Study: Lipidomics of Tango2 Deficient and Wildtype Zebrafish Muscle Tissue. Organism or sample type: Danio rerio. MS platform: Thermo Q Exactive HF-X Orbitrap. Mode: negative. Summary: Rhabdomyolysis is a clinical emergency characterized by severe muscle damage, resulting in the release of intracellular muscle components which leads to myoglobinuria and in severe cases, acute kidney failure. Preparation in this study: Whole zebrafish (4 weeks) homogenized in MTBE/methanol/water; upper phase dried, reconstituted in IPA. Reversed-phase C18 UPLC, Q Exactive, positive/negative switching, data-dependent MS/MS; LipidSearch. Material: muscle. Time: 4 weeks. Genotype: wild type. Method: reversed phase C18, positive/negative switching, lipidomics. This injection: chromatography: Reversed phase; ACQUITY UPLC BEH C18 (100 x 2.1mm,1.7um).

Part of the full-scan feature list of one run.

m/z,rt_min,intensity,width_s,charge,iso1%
434.027,4.81,3.1e5,37,-,-
813.073,4.81,2.4e5,21,-,-
309.280,4.81,2.3e5,14,-,-
329.249,4.84,4.7e5,11,-,-
371.067,4.84,2.6e5,9,-,-
320.997,4.84,2.3e5,40,-,-
484.145,4.86,7.7e5,18,-,-
520.122,4.86,6.7e5,20,-,-
746.616,4.86,4.4e5,56,-,-
438.080,4.86,4.0e5,14,-,-
380.163,4.86,2.7e5,11,-,-
837.093,4.86,2.3e5,37,-,-
439.380,4.86,1.8e5,11,-,-
516.128,4.88,2.5e6,20,1,23
407.122,4.88,2.4e6,20,1,25
478.156,4.88,4.6e5,18,-,-
762.602,4.88,3.4e5,69,-,-
680.030,4.88,2.8e5,11,-,-
294.183,4.88,2.8e5,7,-,-
405.106,4.88,2.3e5,9,-,-
461.117,4.91,1.4e6,18,1,34
862.607,4.91,1.1e6,21,1,37
395.354,4.91,6.7e5,20,-,-
500.209,4.91,6.4e5,16,-,-
381.015,4.91,1.9e5,14,-,-
769.532,4.93,1.8e6,11,1,49
863.506,4.93,7.7e5,7,-,-
548.299,4.93,4.7e5,13,-,-
411.116,4.93,3.1e5,13,-,-
470.162,4.93,3.1e5,6,-,-
395.012,4.93,2.9e5,32,-,-
284.996,4.93,2.1e5,11,-,-
444.069,4.96,1.8e6,16,1,26
379.159,4.96,1.6e6,14,-,-
527.166,4.96,8.3e5,17,-,-
425.364,4.96,5.2e5,23,-,-
532.325,4.96,3.4e5,14,-,-
605.177,4.96,3.3e5,7,-,-
909.521,4.96,3.1e5,9,-,-
283.265,4.98,1.7e6,23,-,-
279.234,4.98,1.5e6,16,1,21
548.178,4.98,8.7e5,17,1,38
725.644,4.98,3.7e5,24,-,-
398.133,4.98,3.6e5,11,-,-
921.173,4.98,3.1e5,53,-,-
502.084,4.98,2.6e5,10,-,-
424.125,4.98,2.4e5,10,-,-
247.000,4.98,2.3e5,10,-,-
465.396,4.98,2.1e5,8,-,-
745.612,5.00,8.4e5,34,-,-
735.585,5.00,6.1e5,43,-,-
579.053,5.00,5.8e5,13,-,-
405.016,5.00,3.7e5,23,-,-
584.156,5.00,2.7e5,11,-,-
339.291,5.00,2.5e5,36,-,-
219.892,5.00,2.4e5,23,-,-
506.326,5.03,1.3e6,21,1,33
651.325,5.03,5.9e5,17,-,-
779.517,5.03,4.4e5,7,-,-
1365.983,5.03,4.2e5,19,-,-
485.200,5.03,3.6e5,14,-,-
245.080,5.03,1.9e5,9,-,-
385.010,5.03,1.9e5,10,-,-
523.172,5.05,2.7e6,17,1,24
795.548,5.05,2.4e6,10,1,53
201.802,5.05,6.5e5,28,-,-
491.189,5.05,6.2e5,17,-,-
486.189,5.05,3.5e5,14,-,-
412.171,5.05,2.9e5,10,-,-
297.244,5.05,2.9e5,20,-,-
297.153,5.05,2.3e5,21,-,-
560.042,5.07,4.2e5,7,-,-
418.160,5.07,3.7e5,14,-,-
413.159,5.07,2.8e5,7,-,-
895.136,5.07,2.3e5,16,-,-
367.035,5.07,2.1e5,20,-,-
837.092,5.10,3.1e5,13,-,-
861.603,5.10,2.7e5,22,-,-
218.903,5.15,4.9e5,14,-,-
218.980,5.15,4.8e5,13,-,-
864.522,5.15,3.4e5,29,-,-
863.592,5.15,2.7e5,15,-,-
320.997,5.15,2.0e5,10,-,-
402.060,5.17,3.5e5,15,-,-
741.500,5.20,6.8e5,9,1,66
404.056,5.20,3.2e5,15,-,-
203.832,5.20,2.3e5,15,-,-
492.088,5.22,6.5e5,15,-,-
218.925,5.22,3.9e5,13,-,-
494.085,5.22,3.0e5,10,-,-
516.107,5.24,7.0e5,12,-,-
490.091,5.24,6.8e5,13,-,-
329.249,5.24,4.9e5,16,-,-
381.232,5.24,2.5e5,7,-,-
518.104,5.27,5.9e5,16,-,-
355.264,5.27,4.6e5,15,-,-
415.018,5.27,2.7e5,15,-,-
436.028,5.27,2.3e5,48,-,-
218.917,5.29,3.0e5,74,-,-
669.461,5.29,2.8e5,13,-,-
283.000,5.29,2.2e5,12,-,-
365.003,5.29,2.1e5,32,-,-
526.102,5.29,2.0e5,9,-,-
332.114,5.29,1.9e5,29,-,-
466.091,5.32,2.0e6,15,1,25
423.385,5.32,2.6e5,12,-,-
305.249,5.32,2.6e5,15,-,-
506.125,5.32,2.0e5,12,-,-
321.814,5.32,1.9e5,23,-,-
470.085,5.34,5.4e5,15,-,-
494.363,5.34,5.0e5,15,-,-
432.069,5.34,3.3e5,23,-,-
216.989,5.34,2.7e5,81,-,-
540.038,5.34,2.3e5,9,-,-
249.978,5.34,1.9e5,19,-,-
358.995,5.34,1.5e5,15,-,-
465.319,5.37,7.4e5,16,-,-
470.148,5.37,4.4e5,17,-,-
1365.981,5.37,3.8e5,121,-,-
501.016,5.37,3.3e5,19,-,-
367.159,5.37,2.7e5,10,-,-
491.050,5.37,2.5e5,22,-,-
248.996,5.37,2.2e5,20,-,-
522.359,5.37,2.0e5,9,-,-
305.003,5.37,2.0e5,25,-,-
843.549,5.39,1.6e6,10,1,52
428.075,5.39,1.2e6,19,1,17
554.384,5.39,2.6e5,12,-,-
725.643,5.39,2.5e5,12,-,-
783.551,5.39,2.4e5,10,-,-
409.369,5.39,1.9e5,7,-,-
468.151,5.41,7.6e5,25,-,-
301.675,5.41,2.8e5,9,-,-
254.987,5.41,2.7e5,19,-,-
223.839,5.44,4.3e5,23,-,-
863.630,5.44,2.4e5,12,-,-
431.013,5.44,1.8e5,9,-,-
794.076,5.46,3.4e5,39,-,-
395.122,5.46,3.2e5,26,-,-
863.527,5.49,1.2e6,13,-,-
862.583,5.49,5.8e5,12,-,-
796.085,5.49,3.6e5,39,-,-
263.890,5.49,3.0e5,37,-,-
420.991,5.49,2.6e5,20,-,-
405.016,5.49,2.5e5,10,-,-
669.052,5.49,2.5e5,57,-,-
464.316,5.51,2.8e6,17,-,-
895.136,5.51,3.3e5,13,-,-
217.850,5.51,1.9e5,15,-,-
218.980,5.54,6.1e5,6,-,-
504.128,5.54,2.3e5,16,-,-
432.124,5.54,2.2e5,16,-,-
226.971,5.54,2.2e5,15,-,-
266.987,5.54,1.6e5,16,-,-
862.529,5.56,5.3e5,12,-,-
861.520,5.56,3.8e5,19,-,-
201.835,5.56,2.8e5,29,-,-
481.427,5.56,2.5e5,16,-,-
319.818,5.56,2.5e5,16,-,-
297.244,5.56,1.9e5,12,-,-
481.010,5.58,3.0e5,52,-,-
531.301,5.58,1.9e5,16,-,-
756.520,5.61,4.9e5,22,-,-
481.203,5.61,4.4e5,7,-,-
471.025,5.61,2.3e5,20,-,-
863.506,5.63,8.2e5,7,-,-
206.973,5.63,3.9e5,38,-,-
217.865,5.63,2.7e5,19,-,-
466.331,5.66,7.8e5,13,1,38
496.102,5.66,7.0e5,15,-,-
498.099,5.66,4.2e5,18,-,-
221.843,5.68,1.7e6,149,-,-
494.326,5.68,3.3e5,12,-,-
1666.963,5.68,2.2e5,19,-,-
843.549,5.71,7.7e5,9,1,54
560.042,5.71,2.9e5,45,-,-
439.380,5.71,1.9e5,17,-,-
367.035,5.71,1.9e5,13,-,-
755.517,5.76,8.8e5,26,-,-
815.518,5.76,2.2e5,10,-,-
960.601,5.78,3.2e5,19,-,-
216.989,5.78,2.3e5,17,-,-
819.548,5.80,1.4e6,9,1,55
264.991,5.80,2.6e5,22,-,-
361.009,5.80,1.9e5,12,-,-
332.997,5.83,2.0e5,13,-,-
781.532,5.85,1.5e6,16,1,61
371.154,5.85,4.7e5,10,-,-
442.152,5.85,4.7e5,10,-,-
656.399,5.85,3.4e5,7,-,-
994.610,5.85,2.8e5,6,-,-
405.016,5.85,2.8e5,22,-,-
427.107,5.85,2.5e5,11,-,-
297.244,5.85,2.3e5,9,-,-
862.621,5.88,9.8e5,11,-,-
414.080,5.88,9.4e5,11,-,-
476.087,5.88,6.8e5,13,-,-
914.596,5.88,4.5e5,20,1,61
376.130,5.88,3.9e5,10,-,-
442.168,5.88,3.6e5,10,-,-
